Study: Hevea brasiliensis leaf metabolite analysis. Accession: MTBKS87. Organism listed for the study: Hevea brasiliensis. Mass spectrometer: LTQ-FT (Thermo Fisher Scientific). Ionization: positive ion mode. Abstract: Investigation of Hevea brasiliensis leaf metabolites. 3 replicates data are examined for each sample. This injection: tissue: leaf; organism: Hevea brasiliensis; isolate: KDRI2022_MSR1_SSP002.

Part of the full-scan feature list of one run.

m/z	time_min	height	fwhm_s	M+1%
655.237	34.39	1.3e4	11	50
479.119	34.39	5.8e3	8	-
382.029	34.39	4.9e3	6	-
236.184	34.42	1.7e4	30	-
304.641	34.42	1.4e4	19	-
304.634	34.42	9.3e3	11	-
821.362	34.42	4.4e3	43	-
272.191	34.42	4.2e3	38	-
730.280	34.45	9.7e3	14	-
266.233	34.45	6.8e3	14	-
553.930	34.45	6.3e3	19	-
769.229	34.45	5.2e3	11	47
844.458	34.45	4.6e3	16	-
764.276	34.45	4.3e3	11	-
561.158	34.47	9.7e3	8	-
769.254	34.47	5.2e3	21	68
556.203	34.47	5.1e3	8	-
766.330	34.50	6.0e3	11	-
729.276	34.53	2.2e4	15	-
771.284	34.53	7.7e3	11	-
729.263	34.53	6.3e3	10	-
764.299	34.53	5.8e3	10	-
729.242	34.53	4.2e3	11	-
229.141	34.53	4.0e3	47	-
764.314	34.55	1.7e4	16	38
770.272	34.55	9.3e3	16	-
399.199	34.58	1.9e4	6	-
553.261	34.58	1.3e4	18	-
626.230	34.58	5.1e3	14	-
665.282	34.61	2.3e4	6	22
551.304	34.61	1.4e4	8	37
605.221	34.61	1.4e4	6	-
441.246	34.61	1.1e4	6	-
436.291	34.61	1.0e4	6	-
600.266	34.61	8.1e3	7	-
405.459	34.61	7.5e3	11	-
546.349	34.61	5.9e3	14	-
311.995	34.63	1.8e4	46	-
381.036	34.63	1.0e4	29	-
266.233	34.63	6.7e3	13	-
811.904	34.63	6.2e3	22	-
490.229	34.66	1.5e4	10	-
473.202	34.66	1.4e4	8	-
495.168	34.66	8.5e3	8	-
359.746	34.69	5.6e3	29	-
608.268	34.69	4.1e3	13	-
203.096	34.69	3.9e3	19	-
405.208	34.71	8.2e3	24	-
573.195	34.71	6.3e3	8	-
579.271	34.71	5.2e3	17	-
541.281	34.71	5.1e3	16	-
610.213	34.74	2.3e4	10	31
615.144	34.74	6.8e3	8	-
236.184	34.76	2.5e4	19	-
540.612	34.76	1.8e4	30	-
307.998	34.76	1.8e4	663	-
380.022	34.76	1.8e4	236	-
625.226	34.76	1.7e4	19	-
607.266	34.76	1.3e4	85	-
470.357	34.76	1.2e4	28	-
304.634	34.76	1.1e4	32	-
305.136	34.76	8.0e3	127	-
803.290	34.76	6.1e3	6	-
610.202	34.76	4.8e3	8	-
223.434	34.76	4.5e3	11	-
608.775	34.76	4.2e3	16	-
587.304	34.79	1.9e4	13	-
304.641	34.79	1.6e4	35	48
821.407	34.79	1.6e4	112	92
607.216	34.79	1.6e4	10	-
553.262	34.79	1.6e4	13	80
821.300	34.79	9.8e3	15	45
249.206	34.79	9.6e3	26	-
405.459	34.79	9.1e3	11	-
415.198	34.79	7.9e3	16	-
382.029	34.79	7.7e3	73	-
810.942	34.79	6.2e3	48	-
405.447	34.79	6.1e3	75	-
655.237	34.79	5.8e3	23	-
235.174	34.79	4.8e3	20	-
311.001	34.79	4.7e3	18	-
585.234	34.82	5.2e3	11	-
208.039	34.87	6.2e3	32	-
577.205	34.90	2.3e4	10	-
378.045	34.90	4.1e3	96	-
739.258	34.92	9.1e3	9	-
718.218	34.92	4.6e3	13	-
748.250	34.96	1.4e4	9	-
748.227	34.96	1.4e4	11	-
531.147	34.96	7.8e3	12	-
719.256	34.96	7.2e3	19	-
359.746	34.96	6.6e3	10	-
718.241	34.96	6.0e3	19	-
405.459	34.99	7.0e3	37	-
1103.702	34.99	6.0e3	99	-
380.038	34.99	4.9e3	48	-
596.234	35.02	2.3e4	8	-
578.405	35.02	2.3e4	8	-
1124.649	35.02	1.2e4	109	-
417.154	35.02	8.7e3	14	-
601.165	35.02	7.0e3	8	-
718.253	35.12	2.6e4	19	-
800.284	35.12	1.9e4	12	-
236.184	35.12	1.6e4	21	-
495.184	35.12	8.9e3	10	-
419.169	35.12	8.6e3	12	-
799.237	35.12	7.7e3	14	-
794.283	35.12	7.5e3	12	-
469.339	35.12	4.8e3	56	-
443.643	35.15	2.1e4	11	-
625.226	35.15	1.6e4	15	-
311.995	35.15	1.5e4	12	-
540.612	35.15	1.3e4	8	-
597.232	35.15	1.3e4	14	-
821.391	35.15	3.6e3	30	-
379.039	35.19	2.6e4	16	-
412.167	35.19	2.6e4	9	-
271.188	35.19	2.5e4	51	-
414.633	35.19	2.5e4	9	39
414.645	35.19	2.5e4	9	-
627.218	35.19	2.3e4	9	-
417.155	35.19	1.7e4	9	-
276.424	35.19	1.2e4	6	-
443.631	35.19	6.5e3	11	-
795.347	35.19	6.4e3	24	-
1125.652	35.19	5.9e3	69	-
491.336	35.22	8.8e3	64	-
387.144	35.22	5.4e3	10	-
571.179	35.26	2.5e4	8	-
413.634	35.26	1.1e4	13	-
764.275	35.26	1.1e4	13	58
769.254	35.26	1.1e4	13	-
688.243	35.26	9.2e3	15	-
769.229	35.26	9.0e3	13	-
570.325	35.26	8.9e3	52	-
764.298	35.30	1.3e4	12	-
377.032	35.30	9.7e3	37	-
305.142	35.30	7.2e3	21	-
405.208	35.30	6.9e3	19	-
417.210	35.30	5.9e3	13	-
612.289	35.30	4.7e3	12	-
380.042	35.30	4.1e3	59	-
794.282	35.33	1.2e4	13	49
881.322	35.33	1.1e4	15	-
794.309	35.36	1.9e4	13	37
799.265	35.36	1.3e4	13	47
799.237	35.36	1.3e4	13	43
428.639	35.36	1.1e4	9	-
456.243	35.36	1.0e4	5	-
266.233	35.36	5.4e3	13	-
818.983	35.36	4.8e3	21	-
229.141	35.36	4.6e3	45	-
461.200	35.39	2.2e4	7	-
429.152	35.39	1.7e4	9	-
381.036	35.39	1.5e4	21	-
311.995	35.39	1.4e4	12	-
844.459	35.39	6.2e3	21	-
608.268	35.39	5.8e3	16	-
1120.727	35.39	5.4e3	22	-
208.039	35.39	5.0e3	18	-
597.233	35.42	8.8e3	17	-
311.001	35.42	7.3e3	20	-
553.261	35.45	1.2e4	21	-
419.170	35.45	5.2e3	19	-
851.311	35.48	1.9e4	16	33
311.995	35.48	1.4e4	18	-
304.634	35.48	9.8e3	48	-
793.310	35.48	3.7e3	12	-
1055.375	35.51	2.3e4	8	-
1050.418	35.51	1.4e4	10	-
1055.347	35.51	6.2e3	7	-
995.354	35.56	2.4e4	8	48
990.399	35.56	1.8e4	7	-
470.357	35.56	1.1e4	49	-
249.206	35.56	1.0e4	19	-
266.233	35.56	7.7e3	8	-
208.039	35.56	5.5e3	10	-
441.246	35.59	2.4e4	6	-
436.291	35.59	2.1e4	8	-
769.256	35.59	1.5e4	8	54
764.299	35.59	1.4e4	10	-
769.230	35.59	1.1e4	10	63
764.275	35.59	9.4e3	11	-
811.905	35.59	7.3e3	52	-
625.226	35.59	4.2e3	10	-
309.004	35.61	9.5e3	25	-
944.339	35.61	7.3e3	14	78
777.310	35.61	6.3e3	11	-
308.005	35.61	5.2e3	25	-
821.392	35.61	4.1e3	24	-
843.408	35.61	3.7e3	35	-
1025.363	35.64	1.8e4	8	-
1020.409	35.64	1.3e4	9	-
405.208	35.64	8.0e3	13	-
553.596	35.67	1.1e4	39	-
311.001	35.69	7.3e3	16	-
305.136	35.69	6.5e3	14	-
507.316	35.72	1.0e4	11	-
547.309	35.72	9.4e3	18	-
405.196	35.72	9.0e3	75	-
